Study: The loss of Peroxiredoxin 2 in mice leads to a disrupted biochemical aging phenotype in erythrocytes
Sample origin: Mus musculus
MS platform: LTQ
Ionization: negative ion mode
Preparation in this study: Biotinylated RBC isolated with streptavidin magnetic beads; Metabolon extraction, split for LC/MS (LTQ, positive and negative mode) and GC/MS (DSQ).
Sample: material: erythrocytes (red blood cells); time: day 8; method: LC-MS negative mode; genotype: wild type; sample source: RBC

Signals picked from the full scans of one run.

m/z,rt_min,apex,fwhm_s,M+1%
639.1,5.39,6.7e3,3,-
527.1,5.39,6.2e3,5,-
848.3,5.39,5.9e3,4,-
536.4,5.39,3.7e3,3,-
429.2,5.40,1.6e4,4,-
846.3,5.40,1.3e4,3,-
430.4,5.40,1.2e4,3,-
407.0,5.40,1.1e4,6,-
288.2,5.40,6.1e3,3,-
467.5,5.40,5.3e3,6,-
685.9,5.40,4.7e3,3,-
911.7,5.40,4.6e3,4,-
246.1,5.40,3.1e3,3,-
431.3,5.40,1.5e4,3,-
635.8,5.40,1.2e4,3,-
456.2,5.40,9.0e3,5,-
434.3,5.40,8.4e3,6,-
652.6,5.40,7.9e3,5,-
521.4,5.40,6.2e3,7,-
638.3,5.40,5.6e3,2,-
651.3,5.40,4.9e3,5,-
357.2,5.41,1.4e4,12,-
519.5,5.41,1.3e4,7,-
369.3,5.41,1.2e4,14,-
496.3,5.41,1.1e4,4,-
860.8,5.41,9.9e3,5,-
412.5,5.41,9.3e3,6,-
673.4,5.41,8.5e3,3,-
220.2,5.41,7.9e3,8,-
524.3,5.41,6.5e3,4,-
632.4,5.41,6.3e3,4,-
722.3,5.41,6.2e3,3,-
639.7,5.41,5.6e3,3,-
804.5,5.41,5.0e3,3,-
571.5,5.41,3.7e3,3,-
587.3,5.41,3.2e3,4,-
499.3,5.41,1.4e4,3,-
662.9,5.41,1.3e4,5,-
454.8,5.41,1.1e4,2,-
594.7,5.41,8.3e3,4,-
861.4,5.41,7.8e3,3,-
514.5,5.41,7.7e3,5,-
738.7,5.41,5.7e3,4,-
392.2,5.42,1.4e4,1,-
513.3,5.42,1.3e4,2,-
399.7,5.42,1.1e4,5,-
363.7,5.42,9.7e3,4,-
389.3,5.42,9.4e3,7,-
376.3,5.42,9.3e3,9,-
411.3,5.42,8.7e3,3,-
235.2,5.42,8.1e3,3,-
877.9,5.42,7.5e3,4,-
672.4,5.42,6.3e3,4,-
746.4,5.42,5.9e3,4,-
450.4,5.42,5.0e3,4,-
903.6,5.42,4.7e3,2,-
263.2,5.42,4.3e3,11,-
438.8,5.43,1.3e4,2,-
558.5,5.43,1.3e4,3,-
877.5,5.43,1.2e4,2,-
452.4,5.43,1.0e4,3,-
362.3,5.43,8.2e3,3,-
236.3,5.43,6.6e3,3,-
684.1,5.43,6.0e3,3,-
595.4,5.43,6.0e3,5,-
142.2,5.43,5.1e3,4,-
374.3,5.43,1.5e4,3,-
678.4,5.43,1.4e4,5,-
440.3,5.43,1.4e4,5,-
420.4,5.43,1.3e4,15,-
500.4,5.43,1.1e4,4,-
670.0,5.43,9.4e3,3,-
666.7,5.43,8.2e3,7,-
100.3,5.43,6.1e3,14,-
819.7,5.43,5.6e3,3,-
659.7,5.44,1.2e4,4,-
690.3,5.44,1.1e4,1,-
810.4,5.44,1.1e4,6,-
673.0,5.44,9.1e3,3,-
592.5,5.44,9.0e3,2,-
621.6,5.44,8.4e3,3,-
479.4,5.44,8.4e3,2,-
370.4,5.44,7.6e3,13,-
570.3,5.44,7.4e3,3,-
464.5,5.44,6.9e3,9,-
709.4,5.44,6.7e3,5,-
203.2,5.44,6.2e3,7,-
628.9,5.44,5.9e3,3,-
537.5,5.44,5.6e3,6,-
512.3,5.44,4.6e3,4,-
577.1,5.44,4.1e3,6,-
358.2,5.44,4.0e3,3,-
725.3,5.44,3.1e3,3,-
321.3,5.44,1.4e4,3,-
680.5,5.44,1.3e4,5,-
337.3,5.44,1.3e4,4,-
391.3,5.44,1.2e4,4,-
478.4,5.44,1.2e4,3,-
195.2,5.44,9.4e3,7,-
694.1,5.44,8.1e3,2,-
668.6,5.44,7.6e3,5,-
362.8,5.44,5.8e3,4,-
322.4,5.44,5.4e3,2,-
797.4,5.44,3.0e3,4,-
790.6,5.45,1.4e4,3,-
661.8,5.45,1.2e4,6,-
400.8,5.45,1.2e4,5,-
487.5,5.45,9.0e3,7,-
667.8,5.45,7.7e3,3,-
499.6,5.45,7.5e3,3,-
549.5,5.45,6.9e3,4,-
479.8,5.45,6.5e3,3,-
639.4,5.45,6.1e3,2,-
494.4,5.45,5.8e3,5,-
705.7,5.45,4.5e3,3,-
859.6,5.46,1.0e4,6,-
435.2,5.46,9.4e3,3,-
272.3,5.46,6.6e3,10,-
647.6,5.46,6.3e3,4,-
507.8,5.46,6.3e3,3,-
811.5,5.46,6.1e3,7,-
224.2,5.46,3.9e3,3,-
762.6,5.46,1.5e4,5,-
650.7,5.46,1.2e4,4,-
442.3,5.46,1.1e4,4,-
335.5,5.46,9.2e3,3,-
651.7,5.46,8.4e3,5,-
848.5,5.46,7.2e3,2,-
390.4,5.46,7.2e3,6,-
892.5,5.46,6.4e3,3,-
581.2,5.46,5.3e3,3,-
837.6,5.46,3.8e3,3,-
156.2,5.46,3.1e3,3,-
643.6,5.46,3.1e3,2,-
522.3,5.47,1.5e4,1,52
407.4,5.47,1.5e4,11,-
520.3,5.47,1.4e4,2,-
887.3,5.47,9.4e3,2,-
261.2,5.47,8.9e3,10,-
844.3,5.47,7.8e3,5,-
909.2,5.47,7.2e3,4,-
442.6,5.47,7.0e3,4,-
379.2,5.47,6.9e3,5,-
493.4,5.47,5.5e3,16,-
624.6,5.47,4.4e3,5,-
695.7,5.47,4.2e3,3,-
594.0,5.47,3.4e3,3,-
454.4,5.48,1.4e4,2,-
573.4,5.48,1.3e4,2,-
774.6,5.48,1.1e4,2,-
436.9,5.48,8.8e3,4,-
408.5,5.48,8.6e3,5,-
706.4,5.48,7.5e3,2,-
733.5,5.48,7.2e3,2,-
732.6,5.48,7.0e3,5,-
702.3,5.48,6.8e3,3,-
602.4,5.48,6.7e3,2,-
528.6,5.48,6.4e3,3,-
854.6,5.48,5.5e3,2,-
600.5,5.48,5.1e3,5,-
441.3,5.48,1.3e4,5,-
197.3,5.48,1.2e4,5,-
586.9,5.48,1.0e4,2,-
558.2,5.48,1.0e4,3,-
584.0,5.48,8.6e3,3,-
196.3,5.48,8.2e3,5,-
538.5,5.48,8.0e3,5,-
672.7,5.48,7.9e3,3,-
128.2,5.48,7.7e3,8,-
264.3,5.48,7.2e3,7,-
202.3,5.48,6.9e3,5,-
524.9,5.48,6.2e3,4,-
715.8,5.48,5.7e3,5,-
529.6,5.48,4.5e3,3,-
276.5,5.49,1.1e4,5,-
585.0,5.49,1.1e4,3,-
623.4,5.49,9.5e3,4,-
515.3,5.49,9.2e3,2,-
878.5,5.49,7.0e3,6,-
578.6,5.49,6.3e3,5,-
416.7,5.49,6.0e3,3,-
700.5,5.49,5.9e3,3,-
553.2,5.49,5.4e3,3,-
793.6,5.49,5.3e3,6,-
606.7,5.50,1.4e4,2,51
872.4,5.50,1.2e4,4,-
520.7,5.50,1.0e4,3,-
368.5,5.50,1.0e4,6,-
598.0,5.50,8.1e3,2,-
591.5,5.50,7.9e3,7,-
613.0,5.50,7.7e3,3,-
426.6,5.50,6.9e3,9,-
806.2,5.50,6.4e3,4,-
416.0,5.50,6.3e3,3,-
503.4,5.50,5.8e3,7,-
765.8,5.50,5.7e3,3,-
968.7,5.50,5.3e3,3,-
853.7,5.50,5.2e3,3,-
822.6,5.50,4.1e3,6,-
674.5,5.50,3.8e3,2,-
